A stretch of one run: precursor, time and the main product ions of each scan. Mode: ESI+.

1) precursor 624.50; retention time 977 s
major | 221.085	343.074	356.068	361.276	532.282	584.139	601.324	605.344	615.441	616.433	617.173	618.179
dominant | 355.072	610.181	611.180	612.183	616.167	621.368

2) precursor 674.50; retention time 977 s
minor | 355.071	465.308	532.283	543.235	661.255
major | 427.357	429.093	653.323	654.393	655.370	656.444	657.324	660.320	660.461	662.265	662.341	668.355
dominant | 659.322

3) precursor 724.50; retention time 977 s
major | 184.074	343.074	532.289	700.770	701.363	701.561	702.270	702.580	708.412	713.307	714.489	715.360	721.261	721.379	722.428
dominant | 704.483	717.216	718.220

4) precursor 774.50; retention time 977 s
minor | 343.072	516.312	752.454	758.224	759.234	760.225	761.587	765.379	766.584	770.509	771.333
major | 184.075	532.283	754.417	760.587	769.438
dominant | 758.573	759.574

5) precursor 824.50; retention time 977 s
major | 343.077	516.304	534.283	801.379	802.459	808.595	810.424	810.597	812.611	813.240	813.461	815.429	816.338	819.383	820.423	822.561
dominant | 532.275	820.512

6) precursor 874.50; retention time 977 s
major | 343.079	419.010	533.279	855.081	856.266	857.347	858.373	859.472	860.362	861.441	861.585	867.476	868.583	870.543	871.480
dominant | 532.276	853.340	853.526

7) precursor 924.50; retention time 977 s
major | 516.304	533.283	534.277	766.327	905.501	906.137	910.545	912.381	914.175	919.528	920.201	922.021	924.511
dominant | 532.286	907.020	917.332	918.339	920.509

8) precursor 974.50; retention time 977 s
minor | 964.428	969.454
major | 343.086	416.220	516.314	520.277	533.286	861.464	945.532	950.582	953.496	956.161	960.561	965.510	967.494	972.104	972.327
dominant | 532.282

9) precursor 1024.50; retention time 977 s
minor | 556.280	1006.872	1008.503	1011.345	1014.425	1017.400	1019.602
major | 416.213	516.303	533.279	702.333	1007.506	1010.634	1014.137	1014.875	1018.913	1022.452
dominant | 532.278

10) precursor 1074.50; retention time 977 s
major | 416.211	516.307	533.279	1052.729	1053.415	1054.627	1056.513	1058.659	1059.366	1059.798	1061.264	1064.509	1065.543	1068.577	1069.457	1071.356	1072.621
dominant | 532.283

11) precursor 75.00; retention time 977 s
trace | 55.052	58.031	72.048
minor | 51.021	53.002	53.041	57.035	58.062	60.051	60.079	61.035	69.044	70.065	71.047	72.080	73.061
dominant | 59.049

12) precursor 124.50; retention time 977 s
minor | 55.055	73.062	77.038	91.054	93.056	108.075	109.013	114.097	119.087	122.094
major | 59.049	59.073	65.038	70.067	72.079	121.030
dominant | 58.066	118.086

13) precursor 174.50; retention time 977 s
major | 65.038	93.068	102.088	107.051	107.082	117.058	121.030	130.066	131.078	133.067	135.044	150.025	162.114	163.039	170.100	171.094
dominant | 149.023	158.156

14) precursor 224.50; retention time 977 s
major | 73.065	77.039	79.054	91.056	93.072	121.065	129.072	133.101	155.070	159.068	163.040	165.054	203.144	217.111	220.181
dominant | 149.023	205.157	219.175

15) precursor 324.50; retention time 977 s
major | 112.894	133.095	199.923	279.890	305.247	305.922	309.197	313.322	314.340	317.114	321.200	321.297
dominant | 197.926	277.891	302.301	312.322	318.299	320.295

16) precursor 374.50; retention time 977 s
minor | 85.029	199.929	337.238	354.217	355.075
major | 149.024	193.099	201.045	258.079	351.202	353.211	355.219	359.157	365.281	367.206	370.297	371.274
dominant | 257.075

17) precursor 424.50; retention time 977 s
major | 149.024	267.120	273.067	343.072	373.159	377.171	407.215	407.276	408.281	409.167	409.266	411.273	412.107	416.124	419.211	420.255	421.250
dominant | 415.118

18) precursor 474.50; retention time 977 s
trace | 147.065	166.062	258.112	287.139	429.090
minor | 86.096	124.999	126.091	311.256	341.018	352.134	445.124	463.275	464.293	465.130
major | 104.107	185.075
dominant | 184.073

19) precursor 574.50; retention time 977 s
major | 516.313	559.353	561.317	562.315	564.313	567.167
dominant | 464.285	494.321	551.312	555.283	555.370	556.274	557.284	559.209	560.201	566.383	567.292	569.307

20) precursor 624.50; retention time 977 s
major | 221.087	317.186	343.078	356.072	361.277	601.344	606.335	612.187	612.380	615.450	616.431	617.178	618.189	621.352
dominant | 355.073	610.184	611.190	616.175

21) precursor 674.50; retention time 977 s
minor | 355.075	399.154	532.288	651.299	654.351	656.363	656.431	660.453	661.234	661.463	662.326	663.321	669.280	671.387
major | 429.092	660.329	661.329
dominant | 659.323

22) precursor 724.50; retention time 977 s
major | 184.073	343.076	700.397	701.249	701.375	702.249	704.486	705.395	708.446	710.444	711.409	712.433	717.359	718.239	719.216	719.322
dominant | 717.221	722.429

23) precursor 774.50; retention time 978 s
minor | 343.068	415.120	533.283	752.392	754.413	757.367	758.221	758.360	760.221	761.389	761.595	769.458	771.310
major | 532.271	759.572	760.575
dominant | 184.073	758.561

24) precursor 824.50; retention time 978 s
major | 184.073	343.076	415.125	516.314	533.291	804.531	807.475	809.507	810.622	811.597	813.463	814.433	817.476	819.377	819.426	820.413	820.505
dominant | 532.269

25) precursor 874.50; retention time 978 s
major | 343.080	516.311	533.279	852.564	853.416	855.439	856.443	857.358	858.380	859.385	862.380	862.476	863.398	865.422	866.495	870.358	872.037
dominant | 532.280

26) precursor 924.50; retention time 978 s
major | 343.079	416.219	516.306	533.290	786.429	904.565	907.247	907.419	908.065	908.556	911.951	916.450	916.549	917.332	918.363	921.517	922.010
dominant | 532.283

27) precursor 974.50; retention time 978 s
minor | 953.887
major | 343.072	494.331	516.307	517.309	533.288	702.338	951.332	951.468	955.292	956.563	958.267	958.572	962.531	966.082	966.594	970.465
dominant | 532.278

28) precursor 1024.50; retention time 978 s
minor | 529.189	986.986	1001.101	1010.888	1011.500	1018.621	1019.532
major | 516.312	533.284	534.275	1003.619	1006.694	1007.545	1008.478	1013.582	1016.193	1020.466
dominant | 532.276

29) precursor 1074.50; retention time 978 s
major | 343.074	416.215	533.289	1051.630	1052.353	1052.758	1054.594	1055.653	1056.932	1058.570	1060.306	1062.760	1066.428	1067.866	1068.720	1070.373	1072.281
dominant | 532.279

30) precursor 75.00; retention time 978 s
trace | 58.062	70.066	72.081	73.068
minor | 53.038	58.031	60.046
major | 53.004	61.036	69.045
dominant | 59.051

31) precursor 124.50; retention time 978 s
minor | 55.052	65.038	70.065	72.079	73.063	77.039	91.053	93.059	109.070	114.087	119.085	120.084	121.029	122.094
major | 58.066	59.049	59.072
dominant | 118.085

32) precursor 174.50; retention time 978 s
minor | 136.067
major | 84.961	91.054	93.059	102.091	105.071	112.896	115.052	121.031	135.110	150.028	162.111	163.043	163.129	170.100
dominant | 135.044	149.026	158.154

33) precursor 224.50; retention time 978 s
major | 91.054	93.071	129.069	133.095	159.066	163.041	165.056	177.057	203.146	205.077	207.172	209.153	214.087	219.177	220.186	222.118
dominant | 149.023	205.161

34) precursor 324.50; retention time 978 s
major | 112.894	135.116	191.178	197.928	277.896	279.891	302.296	306.295	307.240	309.185	310.233	313.222	314.340	316.155	317.117	320.300
dominant | 312.327	318.300

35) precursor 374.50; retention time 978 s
minor | 201.046	341.098	351.192	363.210	367.219	369.194	371.163
major | 149.025	193.102	258.078	353.210	359.159	365.286	366.296	370.301	371.277	372.308
dominant | 257.076

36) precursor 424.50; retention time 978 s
major | 273.067	343.077	355.145	371.261	373.158	377.167	387.186	389.267	401.209	407.272	408.286	409.166	409.278	410.310	419.225	420.249	421.266
dominant | 415.120

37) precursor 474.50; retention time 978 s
trace | 86.097	258.111	446.122
minor | 124.999	126.091	185.076	299.140	311.260	341.018	429.095	445.121	453.174	463.242	464.277	465.126
major | 104.108	352.134
dominant | 184.074

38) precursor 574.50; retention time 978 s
major | 494.333	551.300	558.309	559.306	560.207	561.195	561.325	564.319	569.299	572.398
dominant | 464.282	553.292	555.286	556.278	557.279	559.195	567.383	568.393

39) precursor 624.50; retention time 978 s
major | 221.084	343.075	356.076	496.287	532.286	601.331	612.183	613.182	615.456	617.175	617.348	618.180	621.356	622.359
dominant | 355.073	610.188	611.191	616.171

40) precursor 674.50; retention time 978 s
minor | 341.011	429.080	465.302	655.362	657.338	660.457	662.286	664.382	665.246	665.364	667.291	671.290	672.221
major | 343.073	532.279	660.331	661.266
dominant | 659.322

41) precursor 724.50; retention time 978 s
major | 532.279	533.285	687.445	701.229	701.352	708.401	710.431	711.239	713.364	719.376	720.405	721.280	722.402
dominant | 184.075	343.070	704.475	717.218	718.210

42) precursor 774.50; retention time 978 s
minor | 343.077	399.145	473.192	754.429	755.415	759.214	760.219	761.596	762.239	767.590	769.434	771.496
major | 184.074	532.287	758.229	760.581
dominant | 758.572	759.570

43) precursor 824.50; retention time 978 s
major | 516.301	534.310	803.410	808.177	808.581	809.511	809.596	810.605	813.461	816.498	818.527	819.428	820.421	820.516	821.395	822.402	822.549
dominant | 532.282

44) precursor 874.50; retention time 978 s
major | 516.309	533.291	534.296	702.331	855.471	857.354	857.397	857.460	858.367	860.413	860.560	861.433	864.501	865.430	869.413	871.513	872.343
dominant | 532.280

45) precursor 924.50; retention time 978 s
major | 343.072	416.212	516.307	533.282	632.342	864.588	902.468	906.411	908.297	909.273	912.485	912.979	917.351	919.349	919.582	922.382
dominant | 532.278	901.470

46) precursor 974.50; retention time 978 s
major | 343.076	416.213	516.308	533.284	534.275	647.192	710.369	951.496	952.299	953.262	959.557	960.573	962.552	966.520	967.131	968.279	969.232
dominant | 532.275

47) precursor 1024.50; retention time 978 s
major | 416.206	516.298	533.276	534.283	702.331	1000.694	1005.565	1008.110	1008.515	1009.644	1010.491	1011.260	1011.523	1013.005	1013.522	1018.576	1021.151
dominant | 532.274

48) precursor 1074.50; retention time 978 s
major | 343.077	416.217	533.288	1050.633	1052.567	1052.689	1055.591	1056.420	1057.432	1059.442	1063.018	1066.370	1070.544	1071.441
dominant | 532.276	1053.759	1066.579	1071.616

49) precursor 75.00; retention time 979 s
trace | 55.052	57.054	58.066	68.054
minor | 51.023	53.003	53.039	60.051	60.080	61.033	70.065	72.076
major | 69.043
dominant | 59.048

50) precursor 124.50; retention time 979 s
minor | 65.039	70.065	72.081	73.065	80.052	81.071	91.054	93.059	107.073	108.081	114.091	119.091	121.029	122.096
major | 59.049	59.074
dominant | 58.065	118.087

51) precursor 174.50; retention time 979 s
major | 77.040	91.054	93.061	105.070	115.054	121.024	133.065	135.102	148.092	151.053	158.098	161.097	162.107	163.122	170.095
dominant | 135.043	149.022	158.153

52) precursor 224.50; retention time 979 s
major | 77.036	91.051	93.068	145.099	149.127	150.023	155.077	159.064	163.038	165.053	177.123	207.165	214.248	217.107	219.173	220.176
dominant | 149.021	205.156

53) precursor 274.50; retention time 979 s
trace | 57.070	121.030	201.047	219.179	265.179	270.282
minor | 150.029	205.086	256.300
dominant | 149.024

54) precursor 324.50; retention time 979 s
major | 112.896	133.094	191.185	197.930	199.923	277.898	295.239	302.302	309.199	311.139	313.329	314.348	315.203	320.299
dominant | 279.892	312.328	317.117	318.300

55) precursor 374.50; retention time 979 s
minor | 135.119	234.184	341.096	366.287
major | 149.023	157.100	193.101	201.046	258.078	353.210	355.074	358.287	359.156	365.283	370.295	372.313
dominant | 257.072	371.274

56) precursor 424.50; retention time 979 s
major | 114.892	131.082	221.083	257.074	267.127	377.163	401.186	405.242	407.272	408.285	409.147	409.281	416.123
dominant | 273.069	343.072	373.158	410.312	415.118

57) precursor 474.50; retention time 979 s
trace | 105.110	429.094	463.247	465.124	470.343
minor | 124.999	126.092	185.075	258.108	287.138	299.139	311.258	341.020	352.132	445.125	464.298
major | 104.107
dominant | 184.073

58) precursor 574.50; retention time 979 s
major | 494.328	557.085	557.278	566.386	570.438
dominant | 464.282	551.299	553.302	554.336	555.291	556.288	559.196	559.316	560.200	561.335	563.352	567.305	569.312

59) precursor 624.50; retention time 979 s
major | 221.085	356.071	532.280	601.329	607.351	613.178	613.335	615.441	616.434	617.443	619.479
dominant | 343.073	355.069	610.186	611.177	612.188	616.165	621.364

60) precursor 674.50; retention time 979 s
minor | 329.149	341.018	670.352
major | 343.079	355.070	429.091	465.308	650.367	653.347	654.389	655.353	657.361	660.328	661.320	661.472	665.419	666.351
dominant | 659.321

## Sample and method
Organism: Homo sapiens
Acquired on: TripleTOF 5600+
Material: serum
Method: SWATH positive mode
Clinical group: NASH without carcinoma
Dataset: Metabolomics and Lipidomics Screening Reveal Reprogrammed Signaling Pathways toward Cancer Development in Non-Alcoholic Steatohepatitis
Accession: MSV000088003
